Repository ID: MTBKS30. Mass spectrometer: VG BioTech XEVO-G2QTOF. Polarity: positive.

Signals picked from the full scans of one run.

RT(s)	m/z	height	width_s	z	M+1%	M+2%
382	531.199	2.0e2	3	-	-	-
382	171.134	1.8e2	2	-	-	-
383	570.228	1.8e2	4	-	-	-
383	209.153	1.5e2	3	-	-	-
383	184.990	1.7e2	3	-	-	-
383	155.107	1.5e2	3	-	-	-
383	199.989	1.4e2	5	-	-	-
383	156.991	1.3e2	5	-	-	-
384	143.036	1.3e2	3	-	-	-
384	544.290	2.2e2	4	-	-	-
384	511.201	2.0e2	4	-	-	-
384	707.362	1.9e2	2	-	-	-
384	112.519	1.7e2	3	-	-	-
384	551.211	1.2e2	2	-	-	-
385	531.201	2.7e2	2	-	-	-
385	223.987	1.8e2	1	-	-	-
385	113.017	1.6e2	2	-	-	-
385	185.152	1.6e2	3	-	-	-
385	148.060	1.4e2	2	-	-	-
385	521.194	1.2e2	3	-	-	-
385	293.214	1.7e2	4	-	-	-
385	135.117	1.5e2	2	-	-	-
385	481.222	1.5e2	3	-	-	-
385	158.000	3.0e2	3	-	-	-
385	500.262	1.5e2	3	-	-	-
386	531.210	2.0e2	5	-	-	-
386	190.957	1.9e2	3	-	-	-
386	551.223	1.6e2	6	-	-	-
386	130.010	1.3e2	3	-	-	-
386	147.931	2.3e2	4	-	-	-
386	171.138	1.9e2	5	-	-	-
386	511.192	1.6e2	1	-	-	-
386	153.126	3.1e2	10	-	-	-
386	131.534	1.4e2	6	-	-	-
386	133.100	1.2e2	4	-	-	-
387	110.022	3.4e2	1	-	-	-
387	169.975	3.0e2	1	-	-	-
387	616.293	1.6e2	2	-	-	-
387	577.375	1.6e2	1	-	-	-
387	154.992	1.5e2	7	-	-	-
